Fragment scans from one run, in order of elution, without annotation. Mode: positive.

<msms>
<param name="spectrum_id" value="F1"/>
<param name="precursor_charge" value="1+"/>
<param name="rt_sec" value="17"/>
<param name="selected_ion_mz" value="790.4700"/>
<mz_values>80.9480 82.9450 96.9218 138.9064 140.9035 196.8650 198.8621 206.8941 254.8236 256.8206 258.8175 372.7383 430.6971</mz_values>
<intensity_values>100 26 9 11 5 21 23 9 24 27 11 5 5</intensity_values>
</msms>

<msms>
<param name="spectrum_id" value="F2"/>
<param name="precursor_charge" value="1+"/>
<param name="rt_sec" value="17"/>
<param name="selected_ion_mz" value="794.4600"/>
<mz_values>80.9480 82.9450 96.9218 98.9188 138.9065 140.9034 196.8650 198.8621 200.8592 208.8910 254.8238 256.8205 258.8177 372.7381</mz_values>
<intensity_values>100 39 39 6 8 7 17 17 7 5 10 23 13 5</intensity_values>
</msms>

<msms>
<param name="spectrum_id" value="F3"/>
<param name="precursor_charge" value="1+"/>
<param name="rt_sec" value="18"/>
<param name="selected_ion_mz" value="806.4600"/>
<mz_values>80.9480 82.9450 96.9218 98.9188 138.9064 196.8651 198.8621 244.8705 254.8239 256.8204 258.8177 270.7972 302.8283 304.8257</mz_values>
<intensity_values>100 33 80 16 4 14 12 10 5 15 4 4 20 4</intensity_values>
</msms>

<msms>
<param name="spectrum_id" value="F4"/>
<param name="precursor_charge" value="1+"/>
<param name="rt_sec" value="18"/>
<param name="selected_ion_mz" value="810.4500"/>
<mz_values>80.9480 82.9450 96.9219 98.9188 112.8958 138.9064 203.0237 254.8236 256.8206 264.8521 302.8288 309.9841 723.8321 758.5074</mz_values>
<intensity_values>100 40 60 30 35 6 5 6 6 5 7 5 5 5</intensity_values>
</msms>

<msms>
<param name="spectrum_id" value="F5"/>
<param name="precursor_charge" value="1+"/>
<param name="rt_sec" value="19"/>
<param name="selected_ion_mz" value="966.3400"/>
<mz_values>80.9480 82.9450 96.9218 250.3136 254.8245 256.8204 368.4043 418.1779 515.9505 575.1160 705.2258 833.4662 855.5173 888.5102</mz_values>
<intensity_values>100 15 16 10 8 9 8 8 9 8 11 9 8 8</intensity_values>
</msms>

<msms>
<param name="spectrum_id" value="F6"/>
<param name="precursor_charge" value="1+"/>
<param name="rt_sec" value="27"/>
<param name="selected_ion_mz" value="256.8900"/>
<mz_values>56.0719 73.0266 89.0553 109.0335 133.9646 147.9668 170.9140 172.9524 176.9452 188.9246 205.2601 232.9822 234.9778 256.8898</mz_values>
<intensity_values>6 6 6 7 6 9 33 10 39 100 8 42 56 42</intensity_values>
</msms>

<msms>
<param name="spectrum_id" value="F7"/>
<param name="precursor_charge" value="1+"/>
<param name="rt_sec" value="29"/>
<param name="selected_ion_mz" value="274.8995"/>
<mz_values>51.0600 54.9626 136.9308 154.9417 172.9524 187.9802 190.9627 234.9086 252.9184 256.8899 256.9045 257.0996 270.9289 274.9005</mz_values>
<intensity_values>6 6 8 34 100 7 12 8 83 24 10 10 38 80</intensity_values>
</msms>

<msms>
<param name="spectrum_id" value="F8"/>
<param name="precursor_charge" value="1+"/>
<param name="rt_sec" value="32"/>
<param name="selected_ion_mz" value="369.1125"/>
<mz_values>56.9653 176.0383 178.0541 204.0333 222.0439 240.0543 271.0251 289.0359 351.1014 369.1125</mz_values>
<intensity_values>32 11 5 9 100 56 25 4 5 36</intensity_values>
</msms>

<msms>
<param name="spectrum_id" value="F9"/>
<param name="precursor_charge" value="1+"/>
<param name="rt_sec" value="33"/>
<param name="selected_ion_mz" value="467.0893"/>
<mz_values>154.9416 172.9523 222.0437 256.9887 274.9989 302.0096</mz_values>
<intensity_values>16 21 4 13 5 100</intensity_values>
</msms>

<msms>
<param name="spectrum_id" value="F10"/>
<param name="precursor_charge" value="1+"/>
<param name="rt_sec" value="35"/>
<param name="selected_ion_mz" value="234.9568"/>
<mz_values>136.9311 154.9417 170.9140 172.9523 188.9246 190.9628 193.9300 211.9406</mz_values>
<intensity_values>9 34 5 100 10 40 34 30</intensity_values>
</msms>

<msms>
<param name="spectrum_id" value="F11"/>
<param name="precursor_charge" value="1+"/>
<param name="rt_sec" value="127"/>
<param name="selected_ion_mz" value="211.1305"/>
<mz_values>69.0267 70.0654 84.9597 99.9869 116.9231 143.0179 159.8433 170.9140 172.9524 187.9167 188.9245 193.9298 205.9271 211.1304</mz_values>
<intensity_values>2 3 10 2 2 2 2 3 4 12 17 29 16 100</intensity_values>
</msms>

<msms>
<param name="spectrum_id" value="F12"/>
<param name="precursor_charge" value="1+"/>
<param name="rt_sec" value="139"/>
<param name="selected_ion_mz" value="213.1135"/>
<mz_values>69.9239 78.0194 84.9598 86.8891 88.0757 93.0907 101.9906 120.0910 139.9771 141.0004 154.9417 158.0270 172.9522 213.1134</mz_values>
<intensity_values>2 2 4 2 15 2 2 2 2 8 2 3 13 100</intensity_values>
</msms>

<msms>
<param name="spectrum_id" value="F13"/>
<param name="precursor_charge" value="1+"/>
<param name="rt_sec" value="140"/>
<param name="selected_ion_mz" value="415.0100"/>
<mz_values>103.0360 109.8998 121.1263 136.9306 154.9416 172.9523 190.9625 243.9140 260.0105 278.0209 353.0586 371.0694 402.9287 415.0143</mz_values>
<intensity_values>4 5 5 5 30 38 6 4 91 100 9 19 5 39</intensity_values>
</msms>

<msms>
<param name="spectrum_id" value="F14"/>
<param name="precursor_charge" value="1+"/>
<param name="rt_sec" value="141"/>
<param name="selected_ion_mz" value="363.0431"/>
<mz_values>84.9597 180.0443 208.0391 226.0496 335.0481 353.0588 354.0624 363.0431</mz_values>
<intensity_values>7 8 31 9 34 100 5 39</intensity_values>
</msms>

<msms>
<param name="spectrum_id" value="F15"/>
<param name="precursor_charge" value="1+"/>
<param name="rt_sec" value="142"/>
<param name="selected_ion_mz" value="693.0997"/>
<mz_values>106.9378 154.9417 172.9521 260.0105 278.0209 323.8556 334.1541 371.0702 415.0145 419.3068 424.8133 433.0252 475.6525 477.7632</mz_values>
<intensity_values>5 10 8 67 67 5 5 5 100 5 5 50 5 5</intensity_values>
</msms>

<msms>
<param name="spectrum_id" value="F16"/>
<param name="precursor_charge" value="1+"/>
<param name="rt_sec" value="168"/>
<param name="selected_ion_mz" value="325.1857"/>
<mz_values>95.0216 112.0481 121.1494 138.0273 155.0538 156.9708 160.8620 193.1195 210.1465 230.0928 245.2376 265.1517 302.0632 325.1843</mz_values>
<intensity_values>4 4 3 18 7 3 3 4 40 3 4 16 3 100</intensity_values>
</msms>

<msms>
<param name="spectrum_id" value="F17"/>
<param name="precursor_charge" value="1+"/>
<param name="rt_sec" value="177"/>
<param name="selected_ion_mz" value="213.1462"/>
<mz_values>84.9598 88.0757 124.0376 141.0004 149.1742 149.9403 154.9415 158.0271 167.0046 172.9521 190.9626 195.1307 198.1455 213.1460</mz_values>
<intensity_values>9 15 2 10 2 13 3 4 3 10 2 2 2 100</intensity_values>
</msms>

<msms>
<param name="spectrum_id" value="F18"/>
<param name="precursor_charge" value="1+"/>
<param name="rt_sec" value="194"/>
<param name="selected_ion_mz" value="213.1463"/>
<mz_values>58.0101 84.9598 88.0757 92.0511 111.0804 141.0003 149.9404 158.0270 172.9522 180.1229 186.0913 190.9626 195.1317 213.1460</mz_values>
<intensity_values>2 4 17 2 2 9 13 7 9 2 2 2 2 100</intensity_values>
</msms>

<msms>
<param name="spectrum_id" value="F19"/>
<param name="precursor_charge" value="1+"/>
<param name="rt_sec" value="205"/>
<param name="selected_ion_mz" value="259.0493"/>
<mz_values>84.9598 102.9702 120.9809 169.0172 172.9524 187.0278 190.9627 195.9684 259.0488</mz_values>
<intensity_values>100 18 4 13 18 33 5 5 83</intensity_values>
</msms>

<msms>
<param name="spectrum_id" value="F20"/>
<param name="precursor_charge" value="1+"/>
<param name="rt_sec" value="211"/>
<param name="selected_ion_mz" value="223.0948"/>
<mz_values>77.0475 84.9434 84.9598 102.9703 155.9747 163.0390 165.0890 175.0360 176.9806 177.9566 194.9045 199.9965 200.9721 223.0941</mz_values>
<intensity_values>6 6 35 6 24 6 6 6 29 7 7 46 7 100</intensity_values>
</msms>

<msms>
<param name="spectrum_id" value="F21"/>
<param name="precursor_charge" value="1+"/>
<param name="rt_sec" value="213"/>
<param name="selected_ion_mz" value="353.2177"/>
<mz_values>59.0496 95.9911 111.9712 115.0668 138.0274 155.0538 165.1962 170.0148 188.0388 206.2096 230.1400 238.1777 293.1833 353.2161</mz_values>
<intensity_values>10 4 4 4 29 5 4 5 4 4 16 34 17 100</intensity_values>
</msms>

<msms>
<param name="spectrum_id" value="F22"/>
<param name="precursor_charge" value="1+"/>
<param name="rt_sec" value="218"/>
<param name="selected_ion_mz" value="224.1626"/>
<mz_values>51.9042 84.9598 90.0624 105.0484 106.0435 141.9699 146.8142 153.9591 155.9746 165.0547 177.9565 200.9724 201.7725 224.1622</mz_values>
<intensity_values>2 5 2 3 2 3 2 3 11 3 10 3 3 100</intensity_values>
</msms>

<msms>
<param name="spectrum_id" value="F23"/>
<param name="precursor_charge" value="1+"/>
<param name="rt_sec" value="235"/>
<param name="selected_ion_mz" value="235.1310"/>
<mz_values>55.9011 84.8642 84.9598 86.0281 154.9417 172.9523 188.9245 193.9301 195.1141 211.9405 226.0959 230.8814 230.9567 235.1305</mz_values>
<intensity_values>1 1 7 2 2 6 6 16 2 14 1 1 2 100</intensity_values>
</msms>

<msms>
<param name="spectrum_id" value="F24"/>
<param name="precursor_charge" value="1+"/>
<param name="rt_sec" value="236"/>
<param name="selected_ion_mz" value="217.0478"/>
<mz_values>57.0586 63.9202 66.8836 80.9480 98.0226 100.9934 102.1066 114.8480 121.9445 134.0985 143.8269 157.0262 158.0294 217.0473</mz_values>
<intensity_values>3 4 3 4 3 4 4 4 4 4 4 74 7 100</intensity_values>
</msms>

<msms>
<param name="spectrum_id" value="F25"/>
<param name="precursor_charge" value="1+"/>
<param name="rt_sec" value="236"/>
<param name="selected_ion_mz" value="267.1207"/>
<mz_values>56.0526 57.9473 77.9140 78.0056 81.9434 107.9843 116.8850 188.9355 209.9916 211.0161 228.9100 229.8782 256.9048 267.1201</mz_values>
<intensity_values>1 1 1 1 1 1 1 1 1 1 3 2 3 100</intensity_values>
</msms>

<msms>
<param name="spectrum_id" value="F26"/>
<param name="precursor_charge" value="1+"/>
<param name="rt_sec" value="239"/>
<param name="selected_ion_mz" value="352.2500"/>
<mz_values>80.9479 125.9784 135.1240 162.9586 194.1151 206.9291 239.1615 240.9590 298.7667 300.9174 313.8703 317.2257 331.0096 352.2459</mz_values>
<intensity_values>3 3 3 3 4 3 3 3 2 3 3 3 3 100</intensity_values>
</msms>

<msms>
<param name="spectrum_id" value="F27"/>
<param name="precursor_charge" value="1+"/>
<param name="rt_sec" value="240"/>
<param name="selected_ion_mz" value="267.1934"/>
<mz_values>50.9969 52.9107 53.0028 63.0238 66.9868 86.0821 131.0510 178.9099 190.9284 226.9007 256.9045 267.1929</mz_values>
<intensity_values>2 2 2 2 2 2 2 3 3 4 10 100</intensity_values>
</msms>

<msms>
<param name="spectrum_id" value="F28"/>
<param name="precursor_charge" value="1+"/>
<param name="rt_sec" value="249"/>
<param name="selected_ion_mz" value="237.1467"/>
<mz_values>82.0574 84.9599 107.0855 113.0152 120.8948 136.9314 154.9417 172.9523 176.1140 179.1070 190.9627 213.9413 213.9790 237.1462</mz_values>
<intensity_values>3 6 3 3 3 4 10 45 3 5 12 3 13 100</intensity_values>
</msms>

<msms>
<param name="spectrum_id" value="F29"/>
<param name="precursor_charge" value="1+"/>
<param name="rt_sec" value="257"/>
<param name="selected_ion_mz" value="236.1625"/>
<mz_values>84.9598 137.0688 147.9745 151.0753 154.9417 172.9523 184.0071 190.9626 205.0803 212.9464 213.9787 218.1905 230.8810 236.1621</mz_values>
<intensity_values>7 2 2 2 2 16 2 3 2 3 9 2 3 100</intensity_values>
</msms>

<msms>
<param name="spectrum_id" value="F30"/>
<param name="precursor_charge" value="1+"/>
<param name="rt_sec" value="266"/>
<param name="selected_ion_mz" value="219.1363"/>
<mz_values>154.9417 172.9523 190.9628 195.9683 219.1356</mz_values>
<intensity_values>25 100 33 9 86</intensity_values>
</msms>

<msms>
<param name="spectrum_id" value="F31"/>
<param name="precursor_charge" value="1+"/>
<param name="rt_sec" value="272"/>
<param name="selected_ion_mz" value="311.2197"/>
<mz_values>56.9652 80.9479 84.9597 102.9373 109.0304 123.0415 148.0870 188.7883 229.0748 243.0903 261.1004 271.0848 289.0952 311.2186</mz_values>
<intensity_values>3 2 9 2 2 3 2 2 3 12 2 26 2 100</intensity_values>
</msms>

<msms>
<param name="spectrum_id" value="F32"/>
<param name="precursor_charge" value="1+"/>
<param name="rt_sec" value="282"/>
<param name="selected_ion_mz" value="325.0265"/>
<mz_values>56.9652 71.0915 73.9947 121.9301 157.0428 167.0048 174.7906 240.9095 270.0350 297.0312 299.0105 314.7498 315.0417 317.0210</mz_values>
<intensity_values>13 6 6 6 6 12 8 7 6 100 11 7 44 9</intensity_values>
</msms>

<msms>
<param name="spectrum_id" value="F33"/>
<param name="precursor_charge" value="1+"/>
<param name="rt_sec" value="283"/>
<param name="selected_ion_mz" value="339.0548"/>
<mz_values>65.0208 113.1532 179.8149 339.0542</mz_values>
<intensity_values>1 2 2 100</intensity_values>
</msms>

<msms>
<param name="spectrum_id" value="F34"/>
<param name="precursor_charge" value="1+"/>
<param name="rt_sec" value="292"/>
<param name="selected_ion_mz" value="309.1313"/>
<mz_values>69.9600 72.9769 77.9925 80.9480 84.0973 114.9130 116.0379 141.0008 181.0542 211.0385 298.7186 309.1302</mz_values>
<intensity_values>1 1 1 2 1 1 1 1 1 1 1 100</intensity_values>
</msms>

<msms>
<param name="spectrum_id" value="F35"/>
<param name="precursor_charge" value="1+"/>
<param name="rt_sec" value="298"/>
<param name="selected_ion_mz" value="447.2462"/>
<mz_values>93.0698 317.1582 335.1693 335.6707 393.2102 411.2206 412.2246 429.2311 430.2340 447.2405 447.2513</mz_values>
<intensity_values>4 7 4 4 20 53 6 32 6 78 100</intensity_values>
</msms>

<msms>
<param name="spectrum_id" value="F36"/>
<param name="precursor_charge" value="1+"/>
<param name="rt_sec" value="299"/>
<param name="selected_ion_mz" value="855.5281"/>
<mz_values>393.2112 411.2202 429.2312 447.2406 448.2449 465.2522 466.2554</mz_values>
<intensity_values>5 12 14 83 9 100 5</intensity_values>
</msms>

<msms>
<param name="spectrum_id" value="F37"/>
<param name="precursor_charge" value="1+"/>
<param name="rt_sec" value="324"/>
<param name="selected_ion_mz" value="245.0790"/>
<mz_values>54.9063 71.0858 72.9393 84.9598 107.1376 120.0000 194.0095 194.9044 212.9150 213.2089 222.8995 240.8591 240.9101 245.0783</mz_values>
<intensity_values>4 5 4 24 4 5 4 5 9 5 9 5 42 100</intensity_values>
</msms>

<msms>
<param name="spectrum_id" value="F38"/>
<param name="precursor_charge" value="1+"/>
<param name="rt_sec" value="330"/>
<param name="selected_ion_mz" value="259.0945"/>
<mz_values>58.0656 80.9480 116.8407 140.1276 152.1589 154.9415 170.8742 172.9523 184.9436 190.9630 195.9683 198.8105 201.1278 259.0939</mz_values>
<intensity_values>6 6 5 5 5 6 4 20 5 5 6 5 4 100</intensity_values>
</msms>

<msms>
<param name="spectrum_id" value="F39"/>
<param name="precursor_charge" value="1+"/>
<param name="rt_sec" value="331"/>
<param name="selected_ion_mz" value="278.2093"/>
<mz_values>80.9480 86.9570 90.9767 108.0443 124.0870 156.0115 172.9521 204.0439 213.9788 232.8782 236.1849 274.3065 274.7316 278.2088</mz_values>
<intensity_values>37 3 3 3 6 4 3 17 3 3 2 3 2 100</intensity_values>
</msms>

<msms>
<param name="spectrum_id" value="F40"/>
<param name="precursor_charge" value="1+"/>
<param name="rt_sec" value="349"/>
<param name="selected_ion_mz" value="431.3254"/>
<mz_values>61.9332 64.9757 76.9046 80.9480 87.0534 98.0792 106.9180 111.0375 113.0106 184.1433 320.3642 408.3653 414.7817 431.3245</mz_values>
<intensity_values>2 2 2 11 2 2 3 2 3 2 3 3 2 100</intensity_values>
</msms>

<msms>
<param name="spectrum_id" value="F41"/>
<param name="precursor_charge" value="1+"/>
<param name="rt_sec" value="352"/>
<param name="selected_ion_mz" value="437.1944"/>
<mz_values>80.9480 81.9067 128.1235 140.9917 141.0792 166.9972 260.0455 281.9849 303.1199 307.9066 357.6564 390.3642 437.1935</mz_values>
<intensity_values>1 1 1 1 1 1 1 1 13 1 1 1 100</intensity_values>
</msms>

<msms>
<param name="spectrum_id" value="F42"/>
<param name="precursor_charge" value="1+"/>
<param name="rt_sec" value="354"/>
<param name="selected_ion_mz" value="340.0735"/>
<mz_values>80.9481 118.0037 145.0029 160.0181 259.8612 284.0296 285.0280 299.0611 300.0607 301.0577 307.9206 321.0307 322.6876 340.0713</mz_values>
<intensity_values>6 6 6 6 6 7 7 30 74 69 6 6 6 100</intensity_values>
</msms>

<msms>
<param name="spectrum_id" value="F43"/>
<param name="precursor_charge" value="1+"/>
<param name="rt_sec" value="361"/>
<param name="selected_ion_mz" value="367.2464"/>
<mz_values>57.9407 90.9767 135.1710 137.0572 156.9901 193.8613 272.8377 305.2951 313.0031 349.7862 367.2456</mz_values>
<intensity_values>3 4 3 4 3 4 4 4 3 4 100</intensity_values>
</msms>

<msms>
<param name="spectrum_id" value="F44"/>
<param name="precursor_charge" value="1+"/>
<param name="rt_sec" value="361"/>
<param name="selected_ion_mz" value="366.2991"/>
<mz_values>71.1033 90.9767 102.9108 140.0722 147.8167 149.9427 168.0422 199.2171 235.1155 244.1482 300.9779 342.3433 344.3516 366.2980</mz_values>
<intensity_values>2 2 2 2 2 2 2 2 2 2 2 2 2 100</intensity_values>
</msms>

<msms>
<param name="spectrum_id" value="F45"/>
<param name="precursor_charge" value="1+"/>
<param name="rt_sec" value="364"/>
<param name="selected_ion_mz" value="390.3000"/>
<mz_values>80.9480 87.9214 102.0270 123.1139 138.1811 149.0233 233.7943 262.0814 266.9332 268.1843 293.9075 305.1236 307.1820 390.2981</mz_values>
<intensity_values>6 3 4 4 3 5 3 3 4 4 3 4 3 100</intensity_values>
</msms>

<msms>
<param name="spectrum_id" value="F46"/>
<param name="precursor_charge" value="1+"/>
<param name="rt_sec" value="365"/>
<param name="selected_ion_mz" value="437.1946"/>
<mz_values>63.8843 71.8860 80.9480 100.9009 106.1318 140.9245 200.0499 229.1323 271.3143 278.3233 303.1198 307.0298 437.1936</mz_values>
<intensity_values>2 2 5 2 2 2 2 2 2 2 14 2 100</intensity_values>
</msms>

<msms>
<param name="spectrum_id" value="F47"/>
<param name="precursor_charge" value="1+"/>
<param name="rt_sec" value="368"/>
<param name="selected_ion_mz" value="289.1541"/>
<mz_values>90.9767 120.9662 177.0287 220.9350 233.0914 242.9072 289.1537</mz_values>
<intensity_values>30 4 18 2 57 4 100</intensity_values>
</msms>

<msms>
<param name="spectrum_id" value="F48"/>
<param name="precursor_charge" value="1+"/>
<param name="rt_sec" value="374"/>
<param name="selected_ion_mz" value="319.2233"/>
<mz_values>57.0395 80.9479 111.9545 121.0915 131.8421 133.1010 206.9289 237.0491 248.0757 258.8488 319.2241</mz_values>
<intensity_values>2 3 2 2 2 2 2 2 2 2 100</intensity_values>
</msms>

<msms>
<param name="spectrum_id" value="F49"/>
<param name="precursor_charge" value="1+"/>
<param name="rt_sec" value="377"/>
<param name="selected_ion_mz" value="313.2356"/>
<mz_values>80.9479 82.9450 84.9597 124.0869 134.0584 192.9109 211.8183 218.8685 248.9005 258.8632 266.9104 277.2498 308.1529 313.2344</mz_values>
<intensity_values>4 3 4 2 2 4 2 2 12 3 4 2 2 100</intensity_values>
</msms>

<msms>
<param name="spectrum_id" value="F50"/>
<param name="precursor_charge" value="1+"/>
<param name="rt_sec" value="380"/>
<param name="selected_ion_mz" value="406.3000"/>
<mz_values>80.9480 82.9450 100.0045 132.0808 152.0688 153.0906 174.0913 178.0862 192.1020 238.1069 360.2894 406.2946</mz_values>
<intensity_values>6 5 4 100 4 4 14 42 17 4 37 45</intensity_values>
</msms>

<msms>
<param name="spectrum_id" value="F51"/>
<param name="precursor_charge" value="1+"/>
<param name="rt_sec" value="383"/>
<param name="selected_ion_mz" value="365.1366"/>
<mz_values>80.9479 82.9450 125.1478 130.9318 146.0595 206.9283 222.2340 224.9394 228.7973 256.2692 308.9523 349.7925 353.2244 365.1360</mz_values>
<intensity_values>24 10 7 6 6 7 6 8 6 6 6 6 6 100</intensity_values>
</msms>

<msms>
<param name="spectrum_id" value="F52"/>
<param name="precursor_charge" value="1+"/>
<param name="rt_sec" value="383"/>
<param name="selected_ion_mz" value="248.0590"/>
<mz_values>84.9598 124.0869 125.0902 225.0428</mz_values>
<intensity_values>7 100 13 22</intensity_values>
</msms>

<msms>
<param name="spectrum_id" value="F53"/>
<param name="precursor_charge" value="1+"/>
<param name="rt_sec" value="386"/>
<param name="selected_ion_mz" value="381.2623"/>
<mz_values>66.9919 74.0105 79.0705 80.9480 92.0082 110.8611 111.9769 172.0054 174.8276 209.0784 217.7559 272.9151 323.2925 381.2612</mz_values>
<intensity_values>7 6 6 11 6 6 6 6 6 8 6 7 8 100</intensity_values>
</msms>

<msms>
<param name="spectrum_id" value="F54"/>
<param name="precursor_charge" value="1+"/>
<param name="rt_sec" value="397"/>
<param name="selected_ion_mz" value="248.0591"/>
<mz_values>84.9598 124.0869 125.0903 225.0430 242.9070</mz_values>
<intensity_values>5 100 17 30 7</intensity_values>
</msms>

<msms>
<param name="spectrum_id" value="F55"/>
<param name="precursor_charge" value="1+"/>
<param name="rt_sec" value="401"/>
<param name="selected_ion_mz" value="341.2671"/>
<mz_values>56.8986 80.9480 82.0718 113.9825 114.9832 142.1292 145.1580 152.0928 246.2555 272.2894 296.2943 301.1406 307.8300 341.2663</mz_values>
<intensity_values>2 10 2 2 2 2 2 2 3 2 3 30 2 100</intensity_values>
</msms>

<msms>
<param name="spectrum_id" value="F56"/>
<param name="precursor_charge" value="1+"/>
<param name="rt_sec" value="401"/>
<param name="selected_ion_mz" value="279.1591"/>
<mz_values>57.0704 80.9480 124.0869 149.0234 156.0114 204.0438</mz_values>
<intensity_values>25 31 6 100 6 11</intensity_values>
</msms>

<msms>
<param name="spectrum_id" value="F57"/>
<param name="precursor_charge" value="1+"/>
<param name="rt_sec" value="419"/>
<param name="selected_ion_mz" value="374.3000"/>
<mz_values>52.9516 74.0849 80.9480 95.0314 118.9579 125.0597 143.0119 171.1930 180.9125 216.7771 256.0380 366.2910 368.2742 374.3032</mz_values>
<intensity_values>3 4 17 4 4 4 4 4 5 4 5 4 5 100</intensity_values>
</msms>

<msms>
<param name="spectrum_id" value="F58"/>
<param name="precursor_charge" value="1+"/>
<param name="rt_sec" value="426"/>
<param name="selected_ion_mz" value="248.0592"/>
<mz_values>124.0870 125.0903 225.0429 227.0222</mz_values>
<intensity_values>100 13 35 9</intensity_values>
</msms>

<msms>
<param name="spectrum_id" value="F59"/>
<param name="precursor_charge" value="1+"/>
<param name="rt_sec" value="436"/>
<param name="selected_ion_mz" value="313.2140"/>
<mz_values>84.9598 91.9250 115.0231 120.1497 128.9661 135.8644 135.8671 152.9424 173.9026 174.9000 192.9106 248.9005 266.9105 313.2133</mz_values>
<intensity_values>3 3 3 3 2 3 3 2 3 3 10 16 5 100</intensity_values>
</msms>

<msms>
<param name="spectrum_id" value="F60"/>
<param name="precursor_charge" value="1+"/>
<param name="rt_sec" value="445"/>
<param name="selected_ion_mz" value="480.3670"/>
<mz_values>58.0828 61.0309 65.8888 80.9481 94.0053 145.0854 167.0472 185.7888 221.1260 292.2241 347.1992 426.3293 451.7131 480.3660</mz_values>
<intensity_values>6 8 7 15 6 7 7 8 8 11 8 9 9 100</intensity_values>
</msms>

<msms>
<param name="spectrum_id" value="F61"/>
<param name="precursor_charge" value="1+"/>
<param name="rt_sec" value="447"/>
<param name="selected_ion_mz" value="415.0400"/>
<mz_values>73.0470 80.9479 91.0573 119.0855 344.9763 345.9761 415.0366</mz_values>
<intensity_values>28 5 100 11 59 12 14</intensity_values>
</msms>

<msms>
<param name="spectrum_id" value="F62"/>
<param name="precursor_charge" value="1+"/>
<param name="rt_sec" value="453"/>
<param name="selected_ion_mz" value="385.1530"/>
<mz_values>80.9479 87.1105 91.0573 102.0549 125.9535 150.9563 175.1045 192.0872 251.0818 266.8431 269.3066 324.3258 337.7971 360.7361</mz_values>
<intensity_values>69 19 37 32 19 18 19 20 18 21 18 100 20 19</intensity_values>
</msms>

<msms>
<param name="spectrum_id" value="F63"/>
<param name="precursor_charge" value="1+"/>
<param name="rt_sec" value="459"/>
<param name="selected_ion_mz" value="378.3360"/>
<mz_values>80.9480 118.0754 184.0776 213.1483 242.1019 245.3027 261.3085 280.0163 307.0056 327.3827 356.1267 359.0912 361.2239 378.3342</mz_values>
<intensity_values>10 2 2 3 2 2 3 3 2 3 3 3 2 100</intensity_values>
</msms>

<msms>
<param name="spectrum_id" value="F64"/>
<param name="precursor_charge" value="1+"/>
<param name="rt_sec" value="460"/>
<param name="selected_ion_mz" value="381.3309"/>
<mz_values>75.0756 80.9479 87.9224 124.9740 129.0477 131.0271 145.0428 149.1726 153.9826 238.9820 257.8072 263.1258 363.3181 381.3294</mz_values>
<intensity_values>3 6 3 3 13 3 16 3 3 2 3 3 4 100</intensity_values>
</msms>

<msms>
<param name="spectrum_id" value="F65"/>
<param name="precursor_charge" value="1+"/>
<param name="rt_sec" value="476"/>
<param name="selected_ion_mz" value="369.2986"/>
<mz_values>76.9638 77.9447 80.9480 86.0602 107.9696 174.9260 178.2110 179.0121 196.1844 206.7890 324.3257 353.0937 362.8068 369.2975</mz_values>
<intensity_values>1 2 2 2 2 1 1 2 2 1 14 2 2 100</intensity_values>
</msms>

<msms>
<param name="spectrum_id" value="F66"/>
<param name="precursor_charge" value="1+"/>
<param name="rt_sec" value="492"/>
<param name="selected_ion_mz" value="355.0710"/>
<mz_values>73.0471 75.0263 79.0211 91.0574 93.0367 95.0159 117.0729 131.0886 268.9780 285.0093 303.0201 313.2916 331.3024 355.0700</mz_values>
<intensity_values>26 11 17 100 18 27 13 11 15 37 6 7 6 20</intensity_values>
</msms>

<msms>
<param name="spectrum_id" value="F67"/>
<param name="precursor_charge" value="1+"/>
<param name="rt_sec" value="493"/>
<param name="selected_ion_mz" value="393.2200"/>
<mz_values>72.9374 80.9479 307.1349 309.1504 311.1663 327.1615 329.1769 330.1800 347.1880 352.1937</mz_values>
<intensity_values>9 7 18 27 19 13 100 8 43 4</intensity_values>
</msms>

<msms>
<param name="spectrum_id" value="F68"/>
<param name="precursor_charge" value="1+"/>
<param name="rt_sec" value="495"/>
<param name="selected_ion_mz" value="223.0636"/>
<mz_values>56.0152 73.0470 91.0573 153.9590 155.9746 156.9824 159.9690 174.9930 177.9562 200.9722 207.0322 209.0114 210.9906 223.0637</mz_values>
<intensity_values>1 5 10 2 7 2 1 2 4 6 7 8 1 100</intensity_values>
</msms>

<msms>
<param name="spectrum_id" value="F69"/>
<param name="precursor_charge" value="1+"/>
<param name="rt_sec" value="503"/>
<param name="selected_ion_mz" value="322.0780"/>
<mz_values>281.0506 283.0302 299.0612 300.0603</mz_values>
<intensity_values>13 11 100 14</intensity_values>
</msms>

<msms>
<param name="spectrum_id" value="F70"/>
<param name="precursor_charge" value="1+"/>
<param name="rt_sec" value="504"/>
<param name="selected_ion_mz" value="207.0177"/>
<mz_values>80.9479 113.9637 115.9640 133.9746 148.0869 156.9906 165.1135 165.9910 184.0015</mz_values>
<intensity_values>4 6 100 35 4 4 6 8 12</intensity_values>
</msms>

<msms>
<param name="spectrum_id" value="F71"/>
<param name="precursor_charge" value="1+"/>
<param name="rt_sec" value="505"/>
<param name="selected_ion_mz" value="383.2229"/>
<mz_values>53.9672 73.0470 80.9480 85.9431 91.0573 98.0776 123.0416 193.0829 246.1176 257.0375 351.2236 360.0280 373.2624 383.2226</mz_values>
<intensity_values>5 8 38 5 15 6 11 6 6 6 8 15 7 100</intensity_values>
</msms>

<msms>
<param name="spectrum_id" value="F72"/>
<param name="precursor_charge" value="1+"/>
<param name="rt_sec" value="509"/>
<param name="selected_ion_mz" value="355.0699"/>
<mz_values>61.0108 73.0471 75.0264 77.0056 79.0212 91.0574 93.0367 95.0159 117.0730 131.0887 268.9781 285.0094 331.3026 355.0704</mz_values>
<intensity_values>10 32 13 14 26 100 33 41 26 21 12 37 13 24</intensity_values>
</msms>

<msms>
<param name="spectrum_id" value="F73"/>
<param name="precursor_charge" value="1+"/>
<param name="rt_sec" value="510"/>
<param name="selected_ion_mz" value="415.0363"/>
<mz_values>73.0471 91.0574 119.0855 344.9766 415.0367</mz_values>
<intensity_values>27 100 19 46 17</intensity_values>
</msms>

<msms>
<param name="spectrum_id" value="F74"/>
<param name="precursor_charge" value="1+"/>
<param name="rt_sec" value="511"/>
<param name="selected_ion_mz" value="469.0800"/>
<mz_values>64.9777 76.0841 77.8750 80.9480 95.0992 102.8579 116.0741 230.0580 275.8628 278.9279 300.1096 302.8306 425.9759 469.0816</mz_values>
<intensity_values>7 5 7 15 6 7 5 6 8 7 7 7 7 100</intensity_values>
</msms>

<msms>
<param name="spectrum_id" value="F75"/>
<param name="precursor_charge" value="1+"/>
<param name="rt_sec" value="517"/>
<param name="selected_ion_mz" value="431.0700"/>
<mz_values>73.0471 80.9481 90.9767 91.0574 155.8613 192.8905 253.2419 260.1920 274.2218 293.1978 303.9948 316.9816 344.9767 370.0669</mz_values>
<intensity_values>12 10 15 100 8 8 8 8 8 8 8 8 41 9</intensity_values>
</msms>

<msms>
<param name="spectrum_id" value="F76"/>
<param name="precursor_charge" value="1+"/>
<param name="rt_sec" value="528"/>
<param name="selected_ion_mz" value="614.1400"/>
<mz_values>73.0471 91.0574 141.1684 149.0450 167.0556 223.0638 225.0432 299.0614 314.3087 355.0693 359.0289 403.7336 415.0357 548.6195</mz_values>
<intensity_values>12 100 7 22 11 30 30 11 7 7 11 7 8 7</intensity_values>
</msms>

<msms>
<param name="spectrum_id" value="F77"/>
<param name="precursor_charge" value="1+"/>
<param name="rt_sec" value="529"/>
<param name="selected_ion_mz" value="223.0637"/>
<mz_values>73.0471 91.0574 102.9482 137.9642 153.9591 155.9747 156.9826 174.9931 177.9564 182.9617 200.9723 207.0318 209.0117 223.0638</mz_values>
<intensity_values>3 8 2 3 6 18 5 2 11 2 19 7 6 100</intensity_values>
</msms>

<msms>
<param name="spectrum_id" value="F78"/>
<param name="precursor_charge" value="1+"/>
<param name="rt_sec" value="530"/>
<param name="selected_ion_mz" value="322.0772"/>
<mz_values>281.0501 283.0301 299.0613 300.0614</mz_values>
<intensity_values>12 12 100 9</intensity_values>
</msms>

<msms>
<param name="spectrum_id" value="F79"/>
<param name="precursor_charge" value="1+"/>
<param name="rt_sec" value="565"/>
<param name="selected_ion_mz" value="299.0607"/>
<mz_values>74.0032 91.0574 135.1133 148.0720 158.0701 209.9753 252.3069 253.8121 266.0197 281.0500 283.0302 284.0298 285.0268 299.0612</mz_values>
<intensity_values>5 9 6 6 6 5 6 5 6 10 23 10 19 100</intensity_values>
</msms>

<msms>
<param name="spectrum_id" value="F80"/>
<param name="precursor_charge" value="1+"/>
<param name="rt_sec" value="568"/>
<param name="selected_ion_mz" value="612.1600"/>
<mz_values>73.0470 91.0573 223.0636 225.0429 227.0221 281.0506 283.0299 285.0092 297.0818 299.0611 300.0600 355.0698 356.0694 373.0804</mz_values>
<intensity_values>9 25 50 35 9 11 5 14 13 100 8 46 5 4</intensity_values>
</msms>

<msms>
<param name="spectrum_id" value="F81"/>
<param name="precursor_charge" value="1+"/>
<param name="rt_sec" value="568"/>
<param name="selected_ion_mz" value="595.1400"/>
<mz_values>73.0470 91.0573 223.0637 225.0429 227.0223 281.0503 283.0299 285.0090 299.0611 310.3095 311.3133 355.0698</mz_values>
<intensity_values>13 41 33 37 11 14 9 15 100 20 23 37</intensity_values>
</msms>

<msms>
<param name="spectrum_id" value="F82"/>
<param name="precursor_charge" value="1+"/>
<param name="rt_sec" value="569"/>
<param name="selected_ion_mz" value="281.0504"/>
<mz_values>70.0971 89.0531 91.0573 110.0220 115.0460 138.9986 139.1859 144.8532 175.2230 180.1144 215.0737 254.8235 266.9989 281.0503</mz_values>
<intensity_values>17 18 32 17 16 17 19 17 18 20 22 23 82 100</intensity_values>
</msms>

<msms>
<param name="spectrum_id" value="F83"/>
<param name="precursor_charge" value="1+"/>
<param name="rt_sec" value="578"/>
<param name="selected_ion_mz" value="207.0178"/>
<mz_values>115.9641 133.9746 156.9907 165.9910 184.0015</mz_values>
<intensity_values>100 32 5 7 13</intensity_values>
</msms>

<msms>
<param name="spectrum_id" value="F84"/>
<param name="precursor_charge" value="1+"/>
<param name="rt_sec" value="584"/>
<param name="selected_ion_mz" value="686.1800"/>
<mz_values>73.0471 91.0574 223.0638 224.0635 225.0431 281.0509 285.0093 299.0613 300.0604 355.0700 359.0284 371.1013 373.0807 429.0887</mz_values>
<intensity_values>27 87 82 11 57 10 37 100 14 93 14 12 10 11</intensity_values>
</msms>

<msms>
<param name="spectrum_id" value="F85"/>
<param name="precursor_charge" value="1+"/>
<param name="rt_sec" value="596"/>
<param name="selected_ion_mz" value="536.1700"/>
<mz_values>73.0471 91.0574 149.0450 167.0555 225.0432 239.0949 281.0505 283.0302 299.0614 300.0603 344.9767 359.0290 415.0365</mz_values>
<intensity_values>11 28 19 42 6 7 13 10 100 5 13 5 9</intensity_values>
</msms>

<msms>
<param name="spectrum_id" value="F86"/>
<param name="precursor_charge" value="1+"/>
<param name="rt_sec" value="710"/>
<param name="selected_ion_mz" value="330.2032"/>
<mz_values>83.0605 124.0869 125.0709 148.0868 165.1134 166.0974 207.1240 208.1273 230.1399</mz_values>
<intensity_values>11 85 5 12 81 20 100 5 8</intensity_values>
</msms>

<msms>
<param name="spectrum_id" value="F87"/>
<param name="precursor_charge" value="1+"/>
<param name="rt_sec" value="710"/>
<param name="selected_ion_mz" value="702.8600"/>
<mz_values>67.9731 90.9766 103.9409 158.9641 226.9515 362.9258 518.7365 554.2999 573.8239 598.8315 628.1013 667.5989 676.0244</mz_values>
<intensity_values>4 75 4 73 100 6 5 4 5 5 4 4 5</intensity_values>
</msms>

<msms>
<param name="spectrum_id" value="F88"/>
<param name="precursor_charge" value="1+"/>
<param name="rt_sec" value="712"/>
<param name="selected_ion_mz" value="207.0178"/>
<mz_values>115.9640 116.9718 133.9745 156.9906 165.1134 165.9909 184.0014</mz_values>
<intensity_values>100 5 34 5 5 8 13</intensity_values>
</msms>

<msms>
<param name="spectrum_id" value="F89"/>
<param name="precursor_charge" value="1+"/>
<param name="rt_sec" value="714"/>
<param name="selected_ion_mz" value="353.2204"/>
<mz_values>83.0605 124.0870 148.0869 230.1401 231.1434</mz_values>
<intensity_values>6 24 18 100 6</intensity_values>
</msms>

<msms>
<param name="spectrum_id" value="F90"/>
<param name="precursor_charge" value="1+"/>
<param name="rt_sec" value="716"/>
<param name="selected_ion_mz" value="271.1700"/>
<mz_values>84.9598 124.0870 148.0869 174.9002 189.1134 192.9107 210.9212 213.1135 220.9056 230.1401 248.8782 248.9005 266.9109 271.1664</mz_values>
<intensity_values>83 46 56 34 34 78 33 31 28 100 26 63 42 92</intensity_values>
</msms>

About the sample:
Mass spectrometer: Q Exactive
Preparation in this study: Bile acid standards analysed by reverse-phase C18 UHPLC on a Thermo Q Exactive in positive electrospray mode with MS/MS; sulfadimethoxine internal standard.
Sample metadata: method: C18 reverse phase, positive ESI, Q Exactive; run type: standard; material: cholic acid conjugated with Phe
Dataset: ONR Primary Bile acids
Keywords: GNPS, Metabolomics, Bile acids
MassIVE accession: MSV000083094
